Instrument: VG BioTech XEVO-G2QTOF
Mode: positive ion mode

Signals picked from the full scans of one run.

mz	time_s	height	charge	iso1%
463.162	308	5.1e2	-	-
1133.345	308	4.9e2	-	-
1121.360	308	4.0e2	1	53
614.190	308	8.7e2	-	-
493.193	308	5.3e2	-	-
649.142	308	4.2e2	-	-
1257.362	308	9.1e2	-	-
463.184	308	4.6e2	-	-
663.098	308	4.3e2	-	-
1115.294	308	9.1e2	-	-
307.265	308	5.3e2	-	-
493.169	308	5.1e2	-	-
1133.299	308	4.9e2	-	-
158.963	308	4.6e2	-	-
1019.380	308	4.0e2	-	-
609.165	308	7.3e2	1	21
623.133	309	4.6e2	-	-
1019.360	309	8.5e2	-	-
550.220	309	4.8e2	-	-
1134.344	309	4.8e2	-	-
1116.321	309	1.0e3	-	-
643.187	309	4.9e2	-	-
819.278	309	4.9e2	-	-
537.227	309	4.4e2	-	-
663.110	309	7.0e2	-	-
623.146	309	6.1e2	-	-
307.260	309	4.3e2	-	-
1133.315	309	4.1e2	-	-
1019.322	309	3.4e2	1	28
670.207	309	3.6e2	-	-
362.099	310	8.2e2	-	-
463.185	310	6.3e2	-	-
1116.297	310	6.3e2	-	-
663.132	310	4.5e2	-	-
463.161	310	4.2e2	1	35
537.211	310	1.0e3	-	-
819.305	310	5.9e2	-	-
1134.348	310	4.2e2	-	-
650.194	310	4.0e2	-	-
1115.359	310	6.0e2	-	-
609.138	310	6.9e2	-	-
493.186	310	5.1e2	-	-
538.222	310	4.4e2	-	-
483.196	310	3.5e2	-	-
537.228	310	6.0e2	-	-
482.181	310	9.2e2	-	-
819.281	311	9.5e2	1	28
1115.301	311	9.0e2	-	-
163.038	311	3.6e2	-	-
1019.372	311	4.6e2	-	-
158.963	311	4.5e2	-	-
819.295	311	1.0e3	-	-
663.120	311	7.3e2	1	47
647.257	311	3.6e2	-	-
550.212	311	3.9e2	1	55
646.248	311	9.6e2	-	-
646.262	312	6.2e2	-	-
819.311	312	4.4e2	-	-
1017.384	312	6.4e2	-	-
646.229	312	4.8e2	-	-
111.020	312	5.2e2	-	-
511.172	312	7.0e2	-	-
439.272	312	5.6e2	-	-
158.960	312	7.8e2	-	-
492.154	312	4.2e2	-	-
611.185	312	3.8e2	-	-
670.215	313	5.0e2	-	-
643.182	314	3.8e2	-	-
1116.317	314	3.7e2	-	-
554.253	314	3.6e2	-	-
481.198	314	4.3e2	-	-
663.113	314	6.6e2	1	24
483.197	314	5.6e2	-	-
512.211	314	4.0e2	-	-
611.185	315	4.0e2	-	-
512.191	315	7.2e2	-	-
527.193	315	4.8e2	-	-
491.179	315	9.4e2	-	-
1017.366	315	1.0e3	-	-
494.188	315	7.2e2	-	-
690.219	315	4.3e2	1	58
1018.388	315	3.9e2	-	-
598.205	315	6.9e2	-	-
595.176	315	4.2e2	-	-
554.232	315	3.5e2	-	-
1019.368	315	4.6e2	1	51
1118.346	315	3.9e2	-	-
690.229	315	4.0e2	-	-
530.206	315	4.9e2	-	-
163.038	315	4.6e2	-	-
1117.308	316	5.3e2	-	-
762.270	316	5.0e2	-	-
636.314	316	3.5e2	-	-
627.177	316	5.9e2	-	-
595.191	316	5.6e2	1	42
466.195	316	6.2e2	-	-
1117.346	316	5.8e2	-	-
579.187	316	3.9e2	-	-
475.176	316	4.8e2	-	-
595.161	316	3.5e2	-	-
608.162	317	7.2e2	-	-
1117.369	317	4.0e2	-	-
594.174	317	4.2e2	-	-
163.041	317	4.1e2	-	-
1140.367	317	6.9e2	-	-
1139.325	317	3.8e2	1	52
1119.366	317	7.0e2	-	-
818.290	317	3.9e2	-	-
1039.413	317	4.0e2	1	65
467.200	317	3.9e2	-	-
1120.335	317	3.7e2	-	-
1218.343	317	4.5e2	-	-
530.205	317	5.9e2	-	-
495.199	317	4.3e2	-	-
616.293	318	5.0e2	-	-
1119.346	318	9.9e2	-	-
573.143	318	8.1e2	-	-
163.036	318	4.5e2	-	-
595.165	318	4.3e2	-	-
747.140	318	3.5e2	1	60
1039.372	318	4.0e2	-	-
475.174	318	6.1e2	-	-
1120.356	318	6.1e2	-	-
1218.292	318	5.3e2	-	-
1140.347	318	6.2e2	-	-
612.152	318	3.7e2	-	-
761.242	318	3.6e2	-	-
467.169	318	8.2e2	-	-
529.185	318	4.7e2	-	-
466.177	318	3.5e2	-	-
529.216	318	6.6e2	-	-
1119.321	318	5.9e2	-	-
1218.314	318	5.9e2	-	-
495.187	319	6.3e2	-	-
1219.296	319	3.8e2	-	-
1217.346	319	4.0e2	-	-
607.147	319	4.6e2	-	-
453.252	319	4.1e2	1	36
475.178	319	5.5e2	-	-
553.250	319	4.1e2	-	-
495.198	319	3.6e2	-	-
631.287	319	6.0e2	-	-
307.170	319	4.1e2	-	-
573.139	319	4.8e2	-	-
1120.373	319	3.9e2	-	-
612.263	319	9.1e2	-	-
1217.323	319	5.3e2	-	-
672.210	319	4.2e2	-	-
449.196	319	4.0e2	-	-
125.059	320	5.0e2	-	-
632.269	320	4.9e2	-	-
747.137	320	3.4e2	-	-
552.235	320	9.5e2	-	-
611.204	320	5.1e2	-	-
1138.323	320	4.9e2	-	-
632.274	320	5.0e2	-	-
454.269	320	4.2e2	-	-
650.193	320	9.5e2	1	27
610.712	320	6.0e2	-	-
513.203	320	9.2e2	-	-
1120.344	320	4.4e2	-	-
475.169	321	4.3e2	-	-
594.165	321	5.0e2	-	-
576.299	321	4.2e2	-	-
1139.371	321	3.7e2	-	-
513.212	321	3.6e2	-	-
453.258	321	8.5e2	-	-
611.159	321	7.9e2	-	-
363.106	321	6.4e2	-	-
576.308	321	4.4e2	1	34
737.336	321	1.0e3	1	32
651.195	321	5.4e2	-	-
535.199	321	4.6e2	-	-
509.179	321	8.4e2	-	-
494.202	321	4.5e2	-	-
125.056	321	3.9e2	-	-
465.183	321	9.0e2	-	-
155.105	321	3.7e2	-	-
363.107	321	6.0e2	-	-
613.198	321	4.1e2	-	-
552.221	322	4.6e2	-	-
621.175	322	4.3e2	-	-
125.061	322	3.6e2	-	-
453.265	322	6.4e2	-	-
581.206	322	3.7e2	-	-
650.195	322	9.5e2	-	-
613.187	322	4.9e2	-	-
428.186	322	3.4e2	-	-
553.265	322	9.3e2	-	-
593.166	322	6.6e2	-	-
737.350	323	4.8e2	-	-
494.186	323	5.3e2	-	-
593.146	323	5.2e2	-	-
631.280	323	4.6e2	-	-
579.181	323	3.7e2	-	-
554.254	323	3.6e2	1	30
595.175	323	4.8e2	-	-
169.086	323	3.7e2	-	-
163.040	323	4.4e2	-	-
628.279	323	4.4e2	-	-
